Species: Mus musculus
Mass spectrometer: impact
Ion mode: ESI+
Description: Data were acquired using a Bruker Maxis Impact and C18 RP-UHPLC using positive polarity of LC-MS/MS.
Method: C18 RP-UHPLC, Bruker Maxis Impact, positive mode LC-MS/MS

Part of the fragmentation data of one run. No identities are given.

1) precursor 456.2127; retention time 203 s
| M/Z | Relative |
| :-: | :-: |
| 408.2284 | 10 |
| 407.2224 | 52 |
| 310.1715 | 39 |
| 293.1457 | 12 |
| 245.1238 | 14 |
| 233.0913 | 26 |
| 226.1499 | 58 |
| 217.1299 | 37 |
| 185.0885 | 69 |
| 167.0779 | 89 |
| 136.0736 | 17 |
| 129.0992 | 100 |
| 120.0776 | 14 |
| 104.0507 | 10 |
| 102.0518 | 11 |
| 84.0790 | 16 |
| 84.0418 | 10 |
| 70.0641 | 18 |

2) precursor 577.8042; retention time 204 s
| M/Z | Relative |
| :-: | :-: |
| 456.2880 | 19 |
| 296.1802 | 9 |
| 247.1055 | 10 |
| 231.1107 | 9 |
| 227.1074 | 21 |
| 221.0879 | 11 |
| 213.1557 | 15 |
| 201.1196 | 13 |
| 189.1201 | 37 |
| 185.1617 | 39 |
| 173.1242 | 12 |
| 143.1146 | 26 |
| 136.0720 | 100 |
| 132.0987 | 32 |
| 129.0985 | 12 |
| 116.0674 | 12 |
| 86.0948 | 19 |
| 72.0809 | 12 |

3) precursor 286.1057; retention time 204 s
| M/Z | Relative |
| :-: | :-: |
| 198.0640 | 5 |
| 197.0586 | 42 |
| 179.0498 | 5 |
| 165.0841 | 13 |
| 164.0796 | 87 |
| 163.0717 | 100 |
| 157.0278 | 5 |
| 155.0127 | 8 |
| 151.0548 | 9 |
| 149.0565 | 11 |
| 140.9962 | 9 |
| 137.0944 | 5 |
| 135.0769 | 24 |
| 130.9988 | 4 |
| 123.0401 | 4 |
| 120.0765 | 5 |
| 117.0658 | 5 |
| 107.0820 | 6 |

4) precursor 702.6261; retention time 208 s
| M/Z | Relative |
| :-: | :-: |
| 524.3100 | 22 |
| 503.2354 | 13 |
| 470.7691 | 13 |
| 425.2424 | 31 |
| 354.2075 | 39 |
| 226.1142 | 49 |
| 216.1308 | 17 |
| 216.0935 | 18 |
| 201.1192 | 33 |
| 198.1200 | 17 |
| 183.1458 | 17 |
| 173.1252 | 83 |
| 169.1302 | 14 |
| 147.0733 | 92 |
| 130.0470 | 100 |
| 129.0998 | 29 |
| 84.0428 | 13 |
| 70.0650 | 14 |

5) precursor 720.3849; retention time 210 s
| M/Z | Relative |
| :-: | :-: |
| 706.3459 | 17 |
| 524.3098 | 26 |
| 470.7679 | 20 |
| 425.2442 | 29 |
| 354.2082 | 48 |
| 226.1145 | 56 |
| 218.1091 | 34 |
| 216.1287 | 17 |
| 216.0938 | 21 |
| 201.1184 | 46 |
| 201.0829 | 73 |
| 200.0988 | 71 |
| 198.1200 | 21 |
| 173.1249 | 100 |
| 169.1313 | 19 |
| 129.0988 | 31 |
| 101.0691 | 27 |
| 84.0432 | 20 |

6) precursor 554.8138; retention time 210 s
| M/Z | Relative |
| :-: | :-: |
| 476.2803 | 81 |
| 458.2715 | 31 |
| 448.2826 | 29 |
| 339.1964 | 36 |
| 329.7120 | 53 |
| 313.2189 | 31 |
| 310.1335 | 29 |
| 293.1088 | 66 |
| 292.1246 | 84 |
| 281.1866 | 28 |
| 247.1023 | 48 |
| 200.1350 | 52 |
| 183.1440 | 60 |
| 182.0768 | 61 |
| 165.0513 | 28 |
| 136.0735 | 76 |
| 129.0993 | 100 |
| 86.0948 | 53 |

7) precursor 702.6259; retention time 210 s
| M/Z | Relative |
| :-: | :-: |
| 524.3134 | 15 |
| 503.2380 | 15 |
| 425.2436 | 20 |
| 354.2073 | 28 |
| 245.1259 | 23 |
| 244.1254 | 40 |
| 226.1132 | 59 |
| 216.1304 | 18 |
| 216.0949 | 18 |
| 201.1206 | 42 |
| 183.1470 | 20 |
| 173.1235 | 78 |
| 169.1306 | 14 |
| 147.0729 | 100 |
| 130.0475 | 86 |
| 129.1001 | 30 |
| 86.0944 | 21 |
| 70.0647 | 16 |

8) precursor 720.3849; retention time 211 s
| M/Z | Relative |
| :-: | :-: |
| 524.3088 | 29 |
| 470.7681 | 23 |
| 425.2427 | 34 |
| 354.2065 | 50 |
| 226.1138 | 60 |
| 218.1093 | 39 |
| 216.1300 | 20 |
| 216.0933 | 23 |
| 201.1183 | 47 |
| 201.0831 | 76 |
| 200.0992 | 79 |
| 198.1198 | 18 |
| 183.1454 | 17 |
| 173.1243 | 100 |
| 129.0995 | 27 |
| 101.0691 | 27 |
| 84.0430 | 19 |
| 70.0643 | 19 |

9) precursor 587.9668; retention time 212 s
| M/Z | Relative |
| :-: | :-: |
| 528.7764 | 17 |
| 528.2751 | 28 |
| 497.2355 | 14 |
| 396.2535 | 15 |
| 299.2020 | 61 |
| 281.1927 | 25 |
| 271.2070 | 17 |
| 261.1172 | 16 |
| 237.1183 | 32 |
| 233.1234 | 25 |
| 200.1354 | 18 |
| 183.1447 | 31 |
| 166.0826 | 100 |
| 136.0726 | 20 |
| 129.0993 | 49 |
| 120.0786 | 78 |
| 101.0691 | 19 |
| 84.0792 | 26 |

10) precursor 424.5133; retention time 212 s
| M/Z | Relative |
| :-: | :-: |
| 303.1639 | 16 |
| 181.1001 | 12 |
| 180.0986 | 100 |
| 138.0887 | 3 |
| 124.0725 | 17 |
| 120.0784 | 3 |
| 116.0696 | 4 |
| 86.0961 | 3 |

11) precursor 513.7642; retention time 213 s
| M/Z | Relative |
| :-: | :-: |
| 423.2261 | 21 |
| 366.2094 | 16 |
| 365.2118 | 18 |
| 337.2168 | 31 |
| 263.1353 | 6 |
| 252.1292 | 11 |
| 245.1228 | 12 |
| 235.1393 | 23 |
| 218.1323 | 6 |
| 217.1286 | 49 |
| 183.1448 | 15 |
| 156.0736 | 50 |
| 155.0780 | 30 |
| 137.0760 | 10 |
| 136.0724 | 100 |
| 120.0776 | 7 |
| 110.0694 | 16 |
| 70.0641 | 9 |

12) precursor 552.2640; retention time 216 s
| M/Z | Relative |
| :-: | :-: |
| 369.2058 | 6 |
| 351.1972 | 11 |
| 328.1303 | 5 |
| 327.1273 | 26 |
| 300.1367 | 11 |
| 299.1328 | 50 |
| 293.1074 | 15 |
| 292.1241 | 10 |
| 268.1588 | 14 |
| 247.1032 | 8 |
| 211.1391 | 15 |
| 183.1448 | 24 |
| 182.0776 | 16 |
| 165.0516 | 13 |
| 137.0758 | 12 |
| 136.0726 | 100 |
| 101.0689 | 7 |
| 84.0427 | 5 |
